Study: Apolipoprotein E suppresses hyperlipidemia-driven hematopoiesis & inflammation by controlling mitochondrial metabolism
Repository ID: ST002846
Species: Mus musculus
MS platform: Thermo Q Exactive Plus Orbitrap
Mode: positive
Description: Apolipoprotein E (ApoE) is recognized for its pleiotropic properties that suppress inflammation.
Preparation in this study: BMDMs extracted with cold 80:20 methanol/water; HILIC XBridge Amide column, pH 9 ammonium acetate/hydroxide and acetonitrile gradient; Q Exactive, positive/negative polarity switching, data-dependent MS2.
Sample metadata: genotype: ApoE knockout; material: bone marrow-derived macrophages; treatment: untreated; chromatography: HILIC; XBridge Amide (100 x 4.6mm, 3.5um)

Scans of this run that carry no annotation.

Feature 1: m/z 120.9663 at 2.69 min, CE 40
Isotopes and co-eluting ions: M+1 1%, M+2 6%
- 77.955   100
- 65.446   87

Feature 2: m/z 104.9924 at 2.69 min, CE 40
- 64.016   100
- 100.897   22
- 76.015   20
- 55.983   20

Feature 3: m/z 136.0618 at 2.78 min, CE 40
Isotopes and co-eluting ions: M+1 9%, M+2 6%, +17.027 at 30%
- 136.062   100
- 67.072   3

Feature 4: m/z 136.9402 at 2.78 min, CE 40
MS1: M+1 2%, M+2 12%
- 82.263   100
- 124.792   100
- 98.517   91
- 83.599   90
- 62.031   90
- 55.486   85

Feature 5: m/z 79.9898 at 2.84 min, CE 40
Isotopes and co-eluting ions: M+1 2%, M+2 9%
- 68.606   100
- 53.526   88

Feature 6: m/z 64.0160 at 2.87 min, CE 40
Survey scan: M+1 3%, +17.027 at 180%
- 62.298   100
- 52.927   92
- 61.786   92

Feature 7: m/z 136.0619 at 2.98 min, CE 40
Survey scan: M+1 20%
- 136.062   100
- 109.077   3
- 107.088   3

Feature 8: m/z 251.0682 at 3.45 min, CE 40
- 59.049   100
- 57.034   7

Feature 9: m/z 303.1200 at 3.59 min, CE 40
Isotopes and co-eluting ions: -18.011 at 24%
- 97.065   100
- 95.086   92
- 109.101   62
- 191.107   60
- 69.070   57
- 115.076   52
- 81.070   50
- 107.086   42
- 101.059   40
- 59.061   40
- 63.065   38
- 244.233   37
- 58.968   31

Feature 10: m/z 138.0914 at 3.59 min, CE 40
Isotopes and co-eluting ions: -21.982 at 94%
- 138.091   100
- 63.053   18
- 69.045   18

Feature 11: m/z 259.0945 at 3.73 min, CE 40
- 201.091   100
- 139.838   89
- 240.912   87
- 180.956   80
- 57.034   69
- 54.007   61

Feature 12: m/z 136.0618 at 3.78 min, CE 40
- 136.062   100
- 136.086   9
- 136.112   8
- 136.022   7

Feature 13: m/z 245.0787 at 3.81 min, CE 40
- 95.085   100
- 173.975   59
- 84.938   59
- 97.904   57
- 184.053   57

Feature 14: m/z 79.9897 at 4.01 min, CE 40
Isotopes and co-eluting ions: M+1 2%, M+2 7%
- 66.598   100
- 60.933   97
- 67.448   96
- 61.035   87

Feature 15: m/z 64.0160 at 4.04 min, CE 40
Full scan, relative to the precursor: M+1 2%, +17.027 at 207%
- 59.335   100

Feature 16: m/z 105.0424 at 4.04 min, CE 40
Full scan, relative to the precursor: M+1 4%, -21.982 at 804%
- 64.016   100
- 62.060   51
- 98.262   21

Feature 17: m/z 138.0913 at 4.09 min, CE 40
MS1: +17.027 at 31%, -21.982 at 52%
- 138.091   100
- 121.065   5

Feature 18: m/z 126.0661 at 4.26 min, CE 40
- 108.045   100
- 126.066   28
- 81.045   18

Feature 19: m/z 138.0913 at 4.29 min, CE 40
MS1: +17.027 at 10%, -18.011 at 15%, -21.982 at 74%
- 138.092   100
- 121.065   5

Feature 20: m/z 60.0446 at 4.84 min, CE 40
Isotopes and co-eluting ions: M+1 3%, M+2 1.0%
- 53.489   100

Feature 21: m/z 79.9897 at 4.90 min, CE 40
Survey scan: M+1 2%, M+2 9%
- 72.692   100
- 52.352   94
- 50.920   90
- 76.004   84
- 63.288   82
- 59.861   77
- 53.554   76
- 51.147   75

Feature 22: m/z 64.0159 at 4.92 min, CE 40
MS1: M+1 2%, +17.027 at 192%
- 62.478   100
- 60.123   98
- 51.716   97
- 60.078   96
- 55.455   85
- 52.368   84
- 55.273   84
- 59.566   83
- 59.466   83
- 53.983   82
- 56.322   81
- 57.140   79
- 50.641   79
- 56.812   78

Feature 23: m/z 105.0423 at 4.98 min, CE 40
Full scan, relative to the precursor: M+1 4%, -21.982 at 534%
- 64.016   100
- 81.132   24
- 64.737   24
- 55.792   18

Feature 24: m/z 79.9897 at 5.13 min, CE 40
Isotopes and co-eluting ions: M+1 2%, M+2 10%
- 55.680   100
- 55.804   97

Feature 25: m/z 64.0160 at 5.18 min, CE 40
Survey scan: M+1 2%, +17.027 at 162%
- 54.182   100
- 54.880   92
- 53.743   89
- 59.328   87
- 60.806   84
- 55.344   81

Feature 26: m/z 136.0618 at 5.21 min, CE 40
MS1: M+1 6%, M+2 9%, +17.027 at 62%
- 136.062   100
- 91.054   5

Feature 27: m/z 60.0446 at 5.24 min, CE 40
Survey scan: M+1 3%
- 55.673   100
- 57.723   92
- 50.027   84

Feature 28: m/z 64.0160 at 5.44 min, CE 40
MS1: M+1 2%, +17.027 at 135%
- 50.764   100

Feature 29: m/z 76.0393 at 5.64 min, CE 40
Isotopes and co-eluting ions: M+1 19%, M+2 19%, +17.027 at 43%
- 58.065   100
- 69.751   38
- 64.945   36
- 64.712   36

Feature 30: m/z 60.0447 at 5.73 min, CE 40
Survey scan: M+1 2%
- 60.006   100
